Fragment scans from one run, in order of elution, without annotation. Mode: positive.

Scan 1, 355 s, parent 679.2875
(365.136, 999),(337.106, 839),
(338.105, 350),(366.142, 193),
(677.331, 140),(341.239, 93),
(512.232, 93),(353.192, 79),
(468.042, 73),(143.083, 67),
(337.243, 67),(502.353, 64),
(644.440, 64),(488.336, 61),
(661.454, 61),(227.144, 58),
(510.770, 58),(134.961, 55),
(263.118, 55),(335.210, 55),
(339.108, 55),(367.149, 55),
(508.221, 55),(336.187, 53),
(677.389, 53),(317.177, 50)

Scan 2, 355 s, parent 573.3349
(313.275, 999),(314.276, 313),
(365.132, 214),(556.292, 148),
(555.294, 103),(98.985, 100),
(210.155, 79),(311.885, 76),
(155.007, 72),(383.268, 72),
(402.219, 72),(519.284, 72),
(537.284, 72),(205.181, 69),
(313.318, 69),(318.063, 69),
(393.226, 69),(308.957, 65),
(316.169, 65),(413.246, 65),
(313.362, 62),(317.066, 62),
(335.070, 62),(401.292, 62),
(366.137, 59),(538.280, 59),
(539.283, 52),(233.080, 48)

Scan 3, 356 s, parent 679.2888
(337.104, 999),(365.135, 699),
(338.109, 151),(677.341, 145),
(366.136, 104),(339.116, 69),
(223.126, 63),(640.021, 58),
(133.108, 52),(161.134, 50),
(177.116, 50),(426.691, 50),
(442.226, 50),(333.206, 47),
(335.188, 47),(358.198, 47),
(488.248, 47),(151.073, 45),
(191.109, 45),(240.140, 45),
(255.122, 45),(367.135, 45),
(407.074, 45),(614.543, 45),
(166.075, 43),(193.082, 43),
(245.133, 43),(329.175, 43)

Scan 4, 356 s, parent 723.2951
(385.267, 999),(381.106, 510),
(382.117, 152),(386.270, 91),
(383.103, 85),(485.572, 79),
(554.788, 76),(248.879, 73),
(490.759, 73),(105.035, 70),
(105.067, 70),(196.092, 70),
(201.084, 70),(380.165, 70),
(552.781, 67),(365.231, 64),
(563.329, 64),(380.836, 62),
(117.069, 59),(142.001, 59),
(141.090, 56),(169.081, 56),
(216.137, 56),(309.093, 56),
(423.952, 56),(448.899, 56),
(665.981, 56),(705.377, 56)

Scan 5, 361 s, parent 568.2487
(149.060, 999),(193.087, 649),
(341.103, 532),(105.034, 227),
(194.088, 223),(342.103, 213),
(343.106, 130),(227.123, 110),
(193.052, 106),(551.191, 106),
(409.158, 96),(560.281, 86),
(530.306, 82),(150.064, 79),
(358.240, 79),(245.138, 76),
(263.171, 76),(283.142, 76),
(322.250, 72),(480.485, 72),
(510.469, 72),(566.295, 72),
(227.168, 69),(344.208, 69),
(371.018, 69),(437.764, 69),
(463.096, 69),(247.923, 65)

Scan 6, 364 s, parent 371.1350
(163.076, 999),(105.033, 582),
(164.077, 224),(106.040, 131),
(297.043, 90),(369.151, 87),
(309.097, 81),(293.027, 78),
(369.113, 78),(203.136, 75),
(167.992, 72),(227.018, 72),
(359.045, 72),(191.006, 68),
(310.097, 68),(200.031, 65),
(236.000, 65),(261.020, 65),
(262.993, 65),(211.165, 62),
(253.013, 62),(253.983, 62),
(210.996, 59),(278.030, 59),
(325.330, 59),(336.329, 59),
(342.034, 59),(350.161, 59)

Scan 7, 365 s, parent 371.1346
(163.076, 999),(105.033, 686),
(106.035, 118),(164.079, 102),
(194.972, 99),(360.052, 90),
(210.986, 87),(165.085, 84),
(341.027, 84),(257.180, 81),
(293.025, 78),(313.062, 74),
(368.146, 74),(195.980, 71),
(209.027, 71),(235.006, 71),
(253.014, 71),(343.158, 71),
(163.142, 68),(232.994, 68),
(309.102, 68),(221.990, 65),
(287.029, 65),(295.041, 65),
(311.090, 65),(106.864, 62),
(220.987, 62),(319.156, 62)

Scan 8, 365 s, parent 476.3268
(191.107, 999),(309.206, 330),
(135.081, 282),(192.111, 163),
(175.132, 98),(209.117, 98),
(323.164, 96),(459.271, 94),
(107.048, 79),(173.097, 77),
(310.205, 69),(161.095, 67),
(474.360, 63),(105.032, 54),
(341.170, 54),(95.048, 52),
(253.139, 52),(119.108, 50),
(116.058, 48),(457.295, 48),
(145.107, 46),(193.124, 46),
(114.102, 44),(119.072, 44),
(132.104, 44),(222.099, 44),
(235.120, 44),(264.272, 44)

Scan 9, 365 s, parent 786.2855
(444.096, 999),(462.109, 709),
(105.034, 283),(340.073, 236),
(445.099, 221),(160.992, 201),
(463.108, 151),(237.046, 135),
(163.072, 132),(215.022, 112),
(399.113, 112),(447.234, 112),
(298.019, 108),(341.071, 108),
(147.113, 105),(445.210, 101),
(276.987, 89),(343.187, 89),
(446.102, 89),(179.003, 85),
(217.029, 85),(316.045, 85),
(783.317, 85),(129.068, 81),
(153.022, 81),(184.025, 81),
(228.164, 81),(278.010, 81)

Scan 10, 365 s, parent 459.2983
(191.107, 999),(135.080, 233),
(163.075, 183),(309.206, 143),
(323.165, 130),(192.108, 128),
(105.032, 115),(310.207, 95),
(107.048, 92),(173.098, 70),
(386.207, 52),(253.144, 50),
(338.044, 49),(236.142, 47),
(310.049, 46),(235.134, 44),
(324.175, 40),(334.016, 39),
(243.020, 37),(120.087, 35),
(414.083, 35),(204.098, 32),
(108.047, 31),(370.271, 31),
(179.085, 30)

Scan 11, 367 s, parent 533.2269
(362.129, 999),(163.075, 215),
(503.139, 200),(399.113, 135),
(105.034, 127),(381.099, 121),
(363.129, 118),(504.140, 53),
(364.127, 49),(521.155, 44),
(400.113, 38),(283.028, 36),
(385.096, 36),(505.155, 34),
(164.078, 31)

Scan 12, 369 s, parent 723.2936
(381.108, 999),(382.113, 369),
(383.112, 215),(365.141, 135),
(366.174, 111),(172.140, 92),
(276.197, 92),(499.718, 92),
(99.080, 88),(424.095, 85),
(701.921, 81),(117.067, 77),
(230.096, 77),(299.218, 77),
(705.418, 77),(215.039, 73),
(398.284, 73),(420.272, 73),
(440.276, 73),(707.188, 73),
(720.406, 69)

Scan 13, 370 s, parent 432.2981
(191.106, 999),(265.180, 820),
(266.182, 348),(192.108, 283),
(135.080, 209),(271.062, 172),
(161.096, 145),(150.068, 95),
(239.137, 95),(107.054, 84),
(145.100, 84),(267.195, 84),
(380.037, 78),(91.056, 74),
(209.108, 74),(222.879, 74),
(243.908, 74),(260.205, 74),
(298.043, 74),(317.177, 74),
(341.183, 74),(391.179, 74),
(411.212, 74),(107.086, 71),
(105.071, 67),(254.084, 67),
(130.009, 64),(134.064, 64)

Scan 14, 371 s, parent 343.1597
(163.075, 999),(105.034, 462),
(164.079, 112),(105.067, 83),
(341.259, 64),(186.048, 52),
(127.110, 50),(106.036, 48),
(183.106, 48)

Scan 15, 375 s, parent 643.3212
(365.136, 999),(366.134, 122),
(119.087, 113),(367.144, 80),
(417.350, 71),(151.107, 68),
(287.036, 65),(365.269, 65),
(588.404, 65),(125.094, 62),
(147.988, 62),(291.160, 62),
(360.172, 62),(373.146, 62),
(380.785, 62),(472.353, 62),
(619.189, 62),(380.967, 59),
(443.348, 59),(549.085, 59),
(222.986, 56),(225.018, 56),
(255.156, 56),(506.318, 56),
(625.451, 54),(453.330, 45)

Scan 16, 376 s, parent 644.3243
(365.134, 999),(366.138, 430),
(367.146, 142),(219.137, 85),
(241.121, 85),(370.160, 85),
(485.238, 82),(101.059, 78),
(271.197, 78),(245.141, 75),
(279.225, 75),(365.223, 75),
(149.061, 71),(366.196, 71),
(463.288, 71),(508.597, 71),
(584.052, 71),(165.082, 68),
(258.972, 68),(271.076, 68),
(283.169, 68),(337.105, 68),
(353.087, 68),(359.237, 68),
(381.254, 68),(411.038, 68),
(642.432, 68),(301.133, 64)

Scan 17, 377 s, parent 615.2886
(337.106, 999),(338.107, 190),
(382.199, 112),(301.137, 107),
(423.233, 94),(437.207, 76),
(438.194, 71),(532.372, 68),
(613.380, 66),(359.889, 56),
(499.247, 56),(186.056, 53),
(228.200, 53),(319.234, 53),
(323.154, 53),(337.776, 53),
(339.105, 53),(359.282, 53),
(588.283, 53),(613.340, 53),
(117.067, 51),(227.174, 51),
(236.005, 51),(335.181, 48),
(337.191, 48),(339.133, 48),
(380.176, 48),(421.022, 48)

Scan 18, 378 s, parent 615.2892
(337.104, 999),(338.108, 201),
(595.402, 115),(301.141, 96),
(233.100, 93),(212.073, 86),
(577.381, 83),(199.110, 80),
(341.278, 77),(131.041, 73),
(159.079, 73),(437.203, 73),
(514.254, 73),(125.050, 70),
(155.087, 70),(497.326, 70),
(331.140, 67),(335.131, 67),
(438.222, 67),(472.271, 67),
(517.066, 67),(578.263, 67),
(123.084, 64),(191.115, 64),
(191.181, 64),(271.086, 64),
(380.180, 64),(425.300, 64)

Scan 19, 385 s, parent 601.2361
(412.705, 999),(455.138, 999),
(503.829, 962),(105.063, 888),
(107.086, 851),(593.929, 851),
(306.184, 814),(251.234, 777),
(106.042, 740),(116.066, 740),
(532.184, 740),(149.061, 703),
(200.141, 703),(227.093, 703),
(458.780, 703),(530.296, 703),
(598.395, 703),(261.106, 666),
(594.423, 666),(599.369, 481)

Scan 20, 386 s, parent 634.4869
(617.425, 999),(133.086, 489),
(177.111, 469),(618.428, 469),
(491.275, 265),(309.188, 231),
(335.262, 211),(619.451, 204),
(121.062, 197),(232.133, 170),
(125.928, 163),(199.138, 163),
(273.156, 156),(573.402, 156),
(106.074, 150),(218.926, 150),
(219.132, 150),(335.220, 150),
(336.272, 150),(338.114, 150),
(591.442, 150),(221.137, 143),
(235.128, 143),(254.088, 143),
(281.195, 143),(292.227, 143),
(316.725, 143),(316.841, 143)

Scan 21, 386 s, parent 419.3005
(263.122, 999),(221.141, 916),
(354.936, 916),(277.146, 874),
(343.412, 874),(128.061, 833),
(239.153, 833),(310.875, 833),
(328.811, 833),(191.153, 791),
(315.191, 791),(339.154, 749),
(333.158, 708)

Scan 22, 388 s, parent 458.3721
(441.321, 999),(315.180, 981),
(316.183, 339),(442.324, 205),
(165.091, 137),(133.086, 127),
(121.062, 116),(271.155, 96),
(335.258, 93),(443.334, 93),
(177.117, 88),(291.233, 80),
(456.197, 78),(292.242, 75),
(104.061, 72),(209.112, 65),
(227.132, 62),(336.188, 62),
(103.053, 60),(166.093, 60),
(199.129, 60),(91.058, 57),
(259.145, 57),(309.275, 57),
(336.263, 57),(365.216, 57),
(397.226, 57),(121.098, 54)

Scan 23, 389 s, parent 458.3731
(441.321, 999),(315.181, 862),
(133.087, 299),(442.324, 191),
(316.178, 158),(428.270, 129),
(141.118, 120),(199.129, 116),
(263.235, 116),(222.141, 112),
(325.947, 112),(122.064, 100),
(221.142, 100),(126.052, 95),
(177.109, 95),(205.193, 95),
(399.917, 95),(133.106, 91),
(149.080, 91),(243.144, 91),
(275.038, 91),(247.205, 87),
(134.087, 83),(141.975, 83),
(118.073, 79),(199.862, 79),
(227.128, 79),(291.229, 79)

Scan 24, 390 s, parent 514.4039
(505.860, 999),(508.339, 419),
(506.365, 405),(512.824, 272),
(133.085, 258),(506.875, 251),
(508.839, 237),(317.706, 230),
(511.402, 230),(512.328, 230),
(177.116, 182),(417.241, 182),
(111.115, 175),(175.150, 168),
(406.246, 168),(512.006, 168),
(171.101, 161),(266.178, 161),
(271.265, 161),(511.794, 161),
(364.194, 154),(509.360, 154),
(309.187, 147),(347.851, 147),
(414.776, 147),(495.328, 147),
(498.332, 147),(155.097, 140)

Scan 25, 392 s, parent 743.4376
(483.370, 999),(484.372, 334),
(125.095, 142),(729.524, 118),
(313.272, 108),(207.096, 101),
(261.045, 101),(107.087, 88),
(485.361, 88),(192.950, 74),
(364.190, 74),(520.117, 74),
(171.101, 71),(353.218, 64),
(393.226, 64),(399.305, 64),
(485.037, 64),(547.413, 64),
(739.455, 64),(95.082, 57),
(97.103, 51),(705.428, 51),
(725.377, 51),(731.559, 47)

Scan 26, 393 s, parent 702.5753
(685.511, 999),(177.112, 966),
(221.137, 508),(686.516, 459),
(133.083, 426),(416.197, 426),
(487.430, 426),(320.746, 393),
(439.275, 377),(196.088, 344),
(197.122, 344),(265.167, 344),
(572.730, 344),(601.034, 344),
(259.173, 328),(397.004, 328),
(700.522, 328),(311.232, 311),
(353.211, 311),(556.296, 311),
(315.285, 278),(357.245, 278),
(365.136, 246)

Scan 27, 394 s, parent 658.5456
(642.489, 999),(641.485, 666),
(639.425, 452),(177.108, 392),
(309.192, 369),(452.334, 369),
(469.333, 369),(553.430, 357),
(539.266, 345),(621.405, 333),
(643.479, 309),(255.210, 297),
(438.326, 297),(351.304, 285),
(640.432, 285),(655.417, 285),
(656.510, 285),(119.090, 274),
(133.083, 274),(255.099, 274),
(497.751, 262),(238.166, 250),
(244.019, 250),(364.934, 250),
(373.207, 250),(646.384, 250),
(266.166, 238),(549.038, 238)

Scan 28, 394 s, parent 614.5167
(597.455, 999),(265.161, 457),
(133.087, 433),(612.454, 397),
(111.121, 349),(415.257, 349),
(337.105, 337),(599.472, 337),
(221.136, 325),(598.464, 313),
(154.958, 277),(210.114, 277),
(537.264, 277),(330.218, 265),
(553.437, 265),(215.176, 253),
(399.265, 253),(595.354, 253),
(177.116, 241),(315.287, 241),
(597.768, 241),(127.144, 229),
(262.130, 229),(267.169, 229),
(317.276, 229),(526.243, 229),
(572.135, 229),(575.245, 229)

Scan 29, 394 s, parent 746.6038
(729.535, 999),(483.366, 785),
(155.102, 625),(441.269, 553),
(731.548, 535),(271.259, 500),
(547.326, 500),(147.080, 482),
(406.713, 482),(401.266, 464),
(265.174, 446),(337.228, 446),
(221.143, 410),(486.303, 410),
(642.981, 410),(133.091, 392),
(237.075, 357),(284.049, 357),
(288.152, 357),(309.180, 357),
(279.069, 339),(337.107, 339),
(386.220, 339),(485.282, 339),
(540.245, 339),(744.536, 321),
(730.535, 285),(177.110, 268)

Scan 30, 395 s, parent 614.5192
(598.461, 999),(597.454, 933),
(415.254, 539),(221.145, 513),
(595.442, 473),(416.254, 447),
(337.105, 434),(227.237, 381),
(369.846, 381),(612.470, 381),
(163.068, 315),(612.370, 315),
(184.084, 302),(476.523, 302),
(183.214, 289),(135.111, 276),
(99.118, 263),(134.089, 263),
(315.279, 263),(365.136, 263),
(225.108, 250),(243.153, 250),
(349.889, 250),(377.336, 250),
(475.317, 250),(599.453, 250),
(133.087, 237),(371.218, 237)

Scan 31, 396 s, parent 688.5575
(671.494, 999),(672.493, 397),
(686.507, 380),(133.083, 290),
(503.297, 279),(673.503, 240),
(301.276, 173),(221.136, 167),
(353.217, 162),(593.348, 145),
(400.239, 134),(465.361, 134),
(685.513, 134),(320.756, 128),
(435.890, 128),(526.708, 128),
(127.153, 123),(131.075, 123),
(489.909, 123),(134.090, 117),
(299.824, 117),(365.130, 117),
(685.266, 117),(177.114, 112),
(265.164, 112),(310.198, 112),
(335.230, 112),(442.274, 112)

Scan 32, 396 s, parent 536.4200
(527.875, 999),(528.377, 508),
(530.352, 438),(528.873, 368),
(133.087, 342),(529.381, 342),
(436.768, 333),(481.265, 307),
(337.100, 254),(438.284, 228),
(519.376, 228),(530.856, 228),
(102.065, 210),(121.098, 210),
(437.271, 210),(243.148, 193),
(338.708, 193),(415.277, 193),
(418.248, 193),(531.347, 193),
(381.359, 184),(358.216, 175),
(400.836, 175),(436.808, 175),
(505.361, 175),(515.291, 175),
(182.104, 166),(291.988, 166)

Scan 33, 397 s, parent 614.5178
(597.458, 999),(598.457, 508),
(415.250, 287),(177.113, 185),
(612.465, 148),(582.357, 134),
(133.082, 129),(184.989, 125),
(599.466, 116),(271.277, 106),
(275.903, 106),(315.284, 102),
(403.347, 102),(337.106, 97),
(353.213, 97),(358.247, 97),
(127.153, 92),(155.112, 92),
(247.091, 92),(289.223, 92),
(309.197, 92),(318.006, 92),
(371.216, 92),(271.223, 88),
(293.199, 88),(416.252, 88),
(464.718, 88),(221.139, 83)

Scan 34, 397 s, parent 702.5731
(685.513, 999),(686.511, 531),
(503.305, 486),(271.264, 378),
(687.509, 369),(133.083, 351),
(365.138, 351),(221.139, 315),
(353.219, 315),(699.472, 315),
(359.316, 288),(183.211, 225),
(565.185, 225),(297.223, 216),
(434.119, 216),(487.343, 216),
(195.079, 207),(424.071, 207),
(700.435, 207),(117.090, 198),
(163.073, 189),(354.214, 189),
(431.266, 189),(594.394, 189),
(98.107, 180),(107.084, 180),
(126.135, 180),(177.112, 180)

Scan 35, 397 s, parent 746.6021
(729.542, 999),(730.529, 541),
(132.989, 317),(107.090, 294),
(333.235, 294),(177.114, 282),
(293.192, 270),(600.751, 270),
(189.163, 259),(319.206, 259),
(312.872, 247),(482.758, 247),
(194.111, 223),(249.067, 223),
(312.201, 223),(316.290, 223),
(386.189, 223),(731.503, 223),
(353.211, 200),(403.341, 188),
(133.082, 176),(531.779, 165)

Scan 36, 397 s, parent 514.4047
(505.864, 999),(506.362, 486),
(508.340, 406),(512.411, 294),
(133.087, 285),(506.868, 257),
(495.384, 210),(509.346, 168),
(320.756, 163),(414.762, 163),
(417.238, 163),(508.838, 159),
(483.882, 149),(289.161, 145),
(188.122, 131),(345.256, 131),
(102.067, 112),(415.265, 112),
(455.350, 112),(295.221, 103),
(297.258, 103),(399.055, 103),
(432.840, 103),(434.310, 103),
(473.174, 103),(498.346, 103),
(113.134, 98),(177.114, 98)

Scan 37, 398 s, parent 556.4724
(539.416, 999),(371.230, 401),
(540.416, 390),(133.085, 315),
(301.280, 310),(134.085, 288),
(257.240, 267),(458.783, 219),
(554.438, 203),(302.287, 187),
(309.194, 187),(177.112, 182),
(283.175, 171),(183.210, 155),
(344.935, 150),(450.287, 150),
(195.179, 139),(549.886, 139),
(207.105, 133),(372.236, 133),
(228.245, 128),(317.712, 128),
(169.197, 123),(311.197, 123),
(155.104, 117),(221.141, 117),
(460.771, 117),(531.345, 117)

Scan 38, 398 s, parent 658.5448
(641.483, 999),(642.484, 275),
(221.142, 245),(643.483, 189),
(133.091, 178),(265.161, 175),
(459.282, 167),(177.109, 141),
(492.403, 141),(397.242, 134),
(315.288, 108),(117.089, 100),
(640.907, 93),(617.390, 89),
(151.043, 85),(269.246, 85),
(647.370, 85),(650.921, 85),
(222.111, 82),(227.150, 82),
(327.194, 82),(223.147, 78),
(535.422, 78),(597.020, 78),
(178.118, 74),(191.104, 74),
(217.196, 74),(263.155, 74)

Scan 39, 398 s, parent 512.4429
(495.387, 999),(406.250, 274),
(133.086, 271),(496.395, 264),
(406.753, 203),(505.865, 186),
(221.137, 173),(510.404, 169),
(177.112, 166),(327.200, 166),
(257.245, 156),(117.090, 129),
(258.243, 122),(265.166, 119),
(301.270, 119),(183.209, 108),
(199.128, 108),(160.990, 102),
(113.134, 98),(315.289, 98),
(414.762, 91),(127.146, 88),
(205.141, 88),(298.732, 88),
(332.716, 88),(272.273, 85),
(178.118, 81),(415.760, 81)

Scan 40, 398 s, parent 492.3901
(484.352, 999),(483.849, 960),
(486.331, 418),(392.740, 373),
(133.087, 316),(486.828, 271),
(484.856, 237),(395.223, 186),
(457.368, 175),(364.730, 164),
(384.238, 152),(450.300, 152),
(217.167, 147),(102.071, 141),
(313.143, 141),(320.184, 141),
(207.125, 135),(283.186, 135),
(342.771, 130),(384.078, 130),
(395.724, 130),(459.675, 130),
(473.914, 130),(201.998, 124),
(257.236, 124),(296.193, 124),
(408.146, 124),(475.331, 124)

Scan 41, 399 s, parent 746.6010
(729.538, 999),(133.086, 476),
(205.147, 453),(730.536, 383),
(451.912, 314),(393.281, 267),
(177.114, 255),(537.758, 255),
(133.108, 244),(125.134, 232),
(425.317, 232),(207.137, 221),
(271.266, 221),(371.987, 221),
(425.066, 221),(535.428, 221),
(561.170, 221),(221.139, 197),
(547.332, 197),(743.439, 197),
(315.298, 186),(731.532, 151)

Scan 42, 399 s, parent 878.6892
(861.601, 999),(602.302, 838),
(508.118, 806),(123.075, 709),
(265.168, 709),(451.278, 709),
(499.357, 709),(134.087, 644),
(762.293, 644),(867.489, 644),
(235.053, 612),(283.159, 612),
(413.230, 612),(551.244, 612),
(680.445, 612),(759.990, 612),
(315.289, 548),(862.614, 451)

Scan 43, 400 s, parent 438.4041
(421.353, 999),(239.150, 604),
(422.355, 416),(133.086, 326),
(177.111, 282),(240.151, 217),
(415.257, 138),(315.287, 123),
(221.141, 112),(379.223, 105),
(423.360, 105),(184.205, 98),
(213.163, 94),(225.111, 94),
(102.069, 90),(279.222, 90),
(340.209, 90),(112.119, 87),
(155.001, 83),(251.716, 83),
(272.935, 83),(155.098, 80),
(156.151, 76),(271.258, 76),
(401.123, 76),(293.142, 72),
(333.289, 72),(400.088, 72)

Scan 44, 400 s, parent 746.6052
(729.532, 999),(133.087, 920),
(730.548, 793),(315.284, 523),
(547.336, 507),(221.139, 491),
(177.116, 475),(703.197, 428),
(397.250, 365),(431.824, 365),
(131.079, 349),(286.188, 349),
(712.544, 349),(251.177, 333),
(271.220, 333),(499.343, 333),
(118.095, 317),(125.097, 317),
(297.196, 317),(235.035, 301),
(275.101, 301),(379.223, 301),
(441.266, 301),(548.323, 301),
(649.000, 301),(681.229, 301),
(731.558, 269),(398.237, 238)

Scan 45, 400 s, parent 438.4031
(421.351, 999),(239.148, 501),
(422.357, 267),(177.111, 229),
(133.087, 188),(271.262, 119),
(221.137, 109),(377.326, 66),
(183.214, 64),(134.088, 62),
(419.241, 61),(240.153, 45),
(290.729, 42),(272.272, 40),
(127.148, 39),(428.990, 39),
(372.225, 37),(394.323, 37),
(195.124, 35),(219.127, 35),
(315.278, 35),(318.201, 35),
(435.286, 35),(144.074, 34),
(174.877, 34),(199.118, 34),
(226.168, 34),(309.190, 32)

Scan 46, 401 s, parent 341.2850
(163.075, 999),(105.033, 316),
(239.968, 219),(310.874, 202),
(258.943, 184),(243.172, 167),
(248.245, 167)

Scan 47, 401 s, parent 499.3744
(310.174, 999),(497.816, 817),
(375.126, 568),(419.217, 568),
(453.777, 568),(497.326, 568),
(133.090, 545),(155.097, 545),
(497.268, 545),(191.106, 522),
(268.190, 522),(298.166, 522),
(177.111, 500),(286.151, 500),
(311.252, 477),(138.087, 454),
(184.991, 454),(208.955, 431),
(303.127, 431),(385.006, 431),
(434.161, 431),(465.387, 431)

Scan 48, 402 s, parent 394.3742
(377.326, 999),(195.122, 863),
(378.327, 368),(133.086, 325),
(196.125, 216),(177.111, 161),
(379.341, 133),(127.146, 99),
(391.296, 80),(107.074, 74),
(155.097, 74),(329.182, 74),
(124.080, 71),(297.237, 71),
(373.215, 71),(337.104, 68),
(348.886, 68),(371.239, 68),
(147.010, 65),(272.269, 65),
(99.114, 62),(111.115, 62),
(235.108, 62),(233.021, 59),
(347.046, 59),(354.243, 59),
(364.847, 59),(271.269, 40)

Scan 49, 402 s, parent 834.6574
(817.583, 999),(635.388, 817),
(499.352, 617),(819.597, 581),
(265.182, 508),(831.443, 490),
(117.086, 454),(460.302, 454),
(818.596, 454),(133.086, 436),
(488.818, 436),(354.202, 418),
(382.813, 400),(183.101, 382),
(337.100, 382),(684.017, 363),
(796.262, 363),(99.120, 345),
(221.134, 345),(500.368, 345),
(516.221, 345),(540.379, 345),
(755.536, 236)

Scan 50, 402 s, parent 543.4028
(310.169, 999),(541.352, 999),
(541.848, 815),(133.088, 762),
(129.896, 684),(217.079, 684),
(480.472, 684),(243.150, 657),
(227.234, 631),(166.801, 605),
(473.438, 605),(124.080, 578),
(183.111, 578),(185.116, 578),
(330.218, 578),(332.100, 578),
(355.254, 578),(233.173, 552),
(281.058, 552),(267.162, 526),
(298.081, 526),(498.488, 526),
(516.533, 526),(184.122, 500),
(193.895, 500),(225.063, 500),
(370.849, 500),(450.282, 500)

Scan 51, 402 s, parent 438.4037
(421.352, 999),(239.150, 540),
(221.137, 222),(422.355, 210),
(133.085, 175),(240.152, 158),
(183.206, 120),(155.101, 88),
(370.198, 88),(127.146, 76),
(134.090, 76),(407.752, 73),
(241.158, 70),(107.084, 64),
(105.033, 61),(310.205, 61),
(177.112, 58),(138.935, 55),
(245.079, 55),(272.252, 55),
(419.341, 50),(423.358, 38)

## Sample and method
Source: Homo sapiens
Acquired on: maXis
Preparation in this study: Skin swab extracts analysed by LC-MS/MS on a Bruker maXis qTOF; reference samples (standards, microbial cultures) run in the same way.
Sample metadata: material: skin swab
Project: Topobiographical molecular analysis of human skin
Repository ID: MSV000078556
